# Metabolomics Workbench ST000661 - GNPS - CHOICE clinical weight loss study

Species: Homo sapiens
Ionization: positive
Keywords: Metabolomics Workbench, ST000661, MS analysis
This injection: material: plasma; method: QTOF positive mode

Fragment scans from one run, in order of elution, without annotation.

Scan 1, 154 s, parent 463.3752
321.2131/10,
403.2173/100,
405.2340/8,
417.3720/10,
427.3546/6,
445.3665/6,
445.3933/6,
463.3736/64

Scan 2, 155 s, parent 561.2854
59.0653/20,
184.0733/7,
479.2052/11,
503.2535/5,
520.2709/19,
544.2264/2,
561.2894/100

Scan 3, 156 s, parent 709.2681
146.8775/3,
184.0730/12,
232.9801/10,
324.9092/18,
427.0123/88,
445.0287/7,
691.2763/4,
709.2684/100

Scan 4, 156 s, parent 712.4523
324.9065/3,
429.0172/3,
441.9876/3,
518.3899/3,
525.1854/9,
529.3879/40,
581.2473/19,
582.2531/6,
637.3070/39,
638.3159/8,
653.3801/50,
712.4531/100

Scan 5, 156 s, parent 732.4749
448.9915/6,
450.0002/5,
489.3498/12,
549.4089/3,
581.2527/2,
613.3444/7,
659.2886/10,
660.4445/4,
672.3877/5,
673.3783/2,
673.3928/6,
673.4153/18,
691.2708/2,
732.4808/100

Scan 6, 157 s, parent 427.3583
69.0769/2,
165.0913/65,
177.0863/4,
205.1200/7,
217.0132/7,
232.9870/18,
307.2386/9,
325.2148/3,
326.2076/9,
367.2479/6,
371.3004/13,
427.3528/100

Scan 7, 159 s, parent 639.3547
337.0231/5,
338.0280/5,
339.0282/4,
394.0901/5,
395.0931/5,
471.1241/4,
526.1845/13,
527.1863/26,
582.2458/21,
583.2491/100

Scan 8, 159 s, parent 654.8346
337.0245/5,
393.0868/4,
525.1770/16,
581.2422/51,
582.2429/8,
637.3046/100,
638.3071/21

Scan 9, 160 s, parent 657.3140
525.1810/6,
526.1791/5,
527.1869/3,
528.1917/6,
581.2410/15,
582.2473/10,
583.2481/11,
584.2502/31,
637.3032/24,
638.3120/22,
639.3096/10,
640.3135/100,
654.3387/5

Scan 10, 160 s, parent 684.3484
583.2570/7,
638.3236/5,
639.3041/9,
639.3397/5,
643.3116/100,
643.3617/5,
661.3270/25

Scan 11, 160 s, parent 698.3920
526.1825/7,
581.2397/9,
582.2458/33,
637.3033/12,
638.3083/100

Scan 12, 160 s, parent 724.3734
88.0772/9,
337.0284/5,
393.0862/13,
470.1257/7,
525.1647/9,
525.1896/5,
526.1794/35,
581.2361/7,
581.2541/7,
582.2463/57,
582.2739/11,
638.2884/7,
638.3155/6,
724.3725/100

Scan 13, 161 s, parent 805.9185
321.2195/7,
337.0284/6,
525.1814/12,
581.2406/49,
637.3037/100,
656.2818/18,
665.2963/6,
797.4069/81,
805.9216/82

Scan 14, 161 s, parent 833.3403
116.9685/8,
195.0355/84,
196.0398/25,
197.0411/7,
660.3318/3,
830.7518/3,
833.3423/100

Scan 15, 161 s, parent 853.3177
217.0173/34,
659.2859/73,
793.2503/2,
853.3135/100

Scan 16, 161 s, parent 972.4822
581.2416/14,
637.3049/100,
654.3302/28,
972.4814/20

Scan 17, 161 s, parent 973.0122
581.2415/16,
582.2439/7,
637.3052/100,
638.3082/50,
654.3323/27,
655.3347/13

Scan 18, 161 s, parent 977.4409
581.2443/10,
582.2513/3,
637.3113/21,
638.3079/11,
659.2881/100,
977.4348/71

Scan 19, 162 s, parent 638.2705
337.0240/10,
338.0274/4,
393.0852/7,
394.0887/6,
470.1198/4,
525.1802/10,
526.1833/27,
581.2420/21,
582.2456/100

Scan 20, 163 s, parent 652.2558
184.0730/16,
337.0234/92,
338.0297/4,
393.0883/62,
394.0782/30,
394.0929/9,
470.1132/15,
470.1306/15,
525.1740/11,
526.1853/95,
581.2572/39,
582.2582/100,
637.2913/35,
643.3136/6

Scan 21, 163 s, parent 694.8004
407.2574/5,
525.1664/4,
579.5348/100,
581.2435/22,
634.4399/4,
637.3037/29,
656.2789/7,
686.2880/14,
694.8022/21

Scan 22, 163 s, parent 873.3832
116.9673/5,
195.0368/21,
237.0823/100,
237.1263/3,
637.3000/6,
659.2768/6,
660.2850/6,
855.2334/3,
873.3826/50

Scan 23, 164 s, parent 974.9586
525.1760/3,
581.2422/17,
637.3039/100,
639.3073/5,
654.3314/17,
659.2850/76,
974.9542/89

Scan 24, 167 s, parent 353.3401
123.1199/4,
127.0839/9,
146.8726/22,
148.8899/28,
195.0337/17,
232.9832/99,
233.0078/4,
240.1305/4,
250.9867/5,
270.1338/8,
293.0025/100,
293.0327/16,
311.0221/13,
335.2167/7

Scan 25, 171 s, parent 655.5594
59.0632/9,
220.1752/6,
496.6761/4,
525.1776/7,
526.1960/15,
581.2428/12,
582.2447/28,
582.2704/10,
582.3616/10,
595.3077/4,
638.3093/100,
638.3793/4,
655.5633/74

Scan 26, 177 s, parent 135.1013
73.0666/100,
89.0617/27,
98.9775/3,
117.0916/7,
135.1016/48

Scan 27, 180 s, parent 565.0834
116.9684/4,
195.0354/32,
268.9448/4,
310.9957/6,
329.0087/15,
371.0550/100,
565.0781/10

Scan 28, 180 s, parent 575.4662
171.1011/2,
209.1535/4,
335.1653/2,
461.3679/6,
521.4387/10,
539.4479/10,
557.4584/50,
575.4620/100

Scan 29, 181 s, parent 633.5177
59.0646/58,
299.1361/69,
339.2515/99,
615.4321/66,
619.4999/100

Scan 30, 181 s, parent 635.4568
337.2020/2,
337.2140/1,
355.2158/19,
373.2305/4,
575.2156/2,
635.4547/100

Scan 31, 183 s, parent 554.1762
73.0506/4,
207.0315/22,
223.0639/36,
266.9970/32,
281.0508/41,
281.0753/13,
297.0767/3,
341.0263/16,
355.0686/86,
371.1028/100,
537.1584/20,
554.1772/26

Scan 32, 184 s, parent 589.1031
200.0369/3,
201.0444/27,
201.0585/4,
395.0739/100,
589.0999/14

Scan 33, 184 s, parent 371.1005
116.9688/59,
117.0263/3,
118.9816/6,
134.9792/4,
182.8426/4,
184.8555/12,
195.0353/100,
232.9873/3,
268.9424/5,
295.0004/4,
310.9944/8,
329.0097/34,
353.0409/9

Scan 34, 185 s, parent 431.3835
116.9685/30,
134.9798/6,
152.9850/4,
195.0376/79,
237.0826/100

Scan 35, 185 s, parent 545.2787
165.0310/5,
183.0450/17,
229.0017/37,
379.1070/13,
379.1186/3,
435.1717/100,
545.2812/28

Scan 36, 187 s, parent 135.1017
73.0682/100,
89.0617/31,
98.9767/11,
117.0947/8,
135.1021/41

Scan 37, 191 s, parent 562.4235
104.1074/4,
217.0177/100,
218.0201/29,
368.2852/7,
502.2758/10,
562.4208/57

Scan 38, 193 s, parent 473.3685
59.0639/2,
116.9721/13,
195.0335/22,
201.0497/15,
237.0918/10,
279.0945/3,
309.2049/4,
310.2214/15,
384.2517/8,
413.0408/4,
473.3646/100

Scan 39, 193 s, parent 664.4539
184.0722/26,
602.3476/4,
604.3625/17,
664.4490/100

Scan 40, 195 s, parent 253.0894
59.0643/42,
114.9511/4,
116.9683/83,
134.9786/7,
195.0358/100,
253.0880/9

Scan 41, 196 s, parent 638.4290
59.0637/24,
165.0913/3,
232.9861/6,
357.2486/3,
503.2432/9,
504.2427/13,
517.2527/2,
518.2300/4,
518.2535/18,
578.2673/24,
578.2966/11,
582.2355/4,
582.2472/4,
638.4307/100

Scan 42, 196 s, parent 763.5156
309.2110/14,
383.2479/11,
401.2568/8,
419.2178/6,
569.3084/6,
569.4177/5,
635.5066/9,
653.4961/16,
653.5148/12,
705.4541/5,
722.4414/3,
727.5443/18,
745.5368/4,
763.5154/100

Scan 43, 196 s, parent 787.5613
184.0776/6,
309.2097/17,
383.2494/19,
401.2605/13,
443.2677/88,
503.2069/10,
635.4899/19,
653.4916/5,
667.4466/3,
667.5155/15,
705.4431/3,
705.4646/6,
727.5372/41,
787.5630/100

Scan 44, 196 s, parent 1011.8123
309.2100/6,
653.4922/4,
667.5128/100,
727.5417/13,
1011.8094/99

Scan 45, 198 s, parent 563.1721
83.0492/1,
117.0103/13,
195.0411/1,
369.0383/1,
395.0778/2,
417.1665/1,
481.2241/2,
503.2078/2,
533.1582/18,
563.1726/100

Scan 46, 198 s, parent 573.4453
116.9686/5,
195.0350/52,
513.1749/9,
513.2775/3,
513.3239/4,
531.1545/3,
532.2236/27,
555.4360/2,
573.4515/100

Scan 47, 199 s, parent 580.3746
116.9681/16,
134.9787/5,
195.0356/100,
219.1715/7,
219.1825/8,
481.2133/3,
520.2519/7,
539.2219/9,
562.4962/5

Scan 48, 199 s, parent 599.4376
219.1750/46,
220.1768/57,
221.1796/23,
273.9728/3,
281.2444/3,
314.9864/27,
481.2210/4,
517.2641/7,
539.2359/100,
539.2731/11,
539.3376/5,
563.3981/3,
582.3748/12

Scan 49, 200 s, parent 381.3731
69.0713/19,
116.9680/43,
121.1075/11,
135.1157/12,
149.0229/14,
149.1332/14,
195.0359/53,
303.9719/21,
306.2234/18,
321.2036/38,
345.3478/31,
345.3628/6,
363.3584/11,
381.3681/100

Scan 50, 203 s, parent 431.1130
116.9680/24,
134.9789/6,
195.0354/64,
237.0825/100,
431.1114/12

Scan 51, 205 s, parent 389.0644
116.9685/37,
134.9783/5,
152.9902/3,
195.0361/100,
371.0538/17,
389.0652/5

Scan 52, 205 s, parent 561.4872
195.0410/4,
405.3677/4,
463.3637/3,
501.3194/10,
525.4519/3,
543.4672/17,
543.5017/10,
561.4911/100

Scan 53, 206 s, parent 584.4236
109.1012/3,
114.9557/5,
116.9681/7,
187.1556/10,
195.0349/15,
196.0401/13,
197.1279/1,
371.0615/4,
372.0554/40,
390.0696/26,
492.3733/7,
543.2699/20,
566.0814/8,
584.4211/100

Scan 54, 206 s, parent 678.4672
184.0735/29,
678.4700/100

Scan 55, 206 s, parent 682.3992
59.0671/3,
353.1840/7,
581.2717/19,
581.2980/19,
622.0480/3,
637.3420/100,
637.3694/13,
682.4048/73

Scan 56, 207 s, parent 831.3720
116.9670/2,
195.0365/25,
442.9936/3,
581.2908/1,
617.9912/1,
618.9936/1,
619.0161/5,
637.2006/1,
637.3470/25,
642.0792/1,
771.1299/1,
771.1730/1,
813.0227/5,
831.3699/100

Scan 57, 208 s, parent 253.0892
59.0644/42,
116.9685/64,
134.9782/7,
195.0360/100,
253.0897/16

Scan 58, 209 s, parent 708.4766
184.0727/38,
219.1874/2,
708.4794/100

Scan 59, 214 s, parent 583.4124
116.9686/12,
171.1155/4,
195.0359/100,
297.2045/4,
329.0069/5,
369.8741/4,
371.0540/86,
389.0647/48,
491.3585/4,
565.0771/24,
565.4129/11,
583.4120/60

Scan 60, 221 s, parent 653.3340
181.0325/7,
273.0348/5,
329.1019/13,
353.0024/14,
369.1815/17,
369.1987/4,
409.0614/15,
447.1670/12,
485.0873/5,
541.1588/52,
597.2182/100
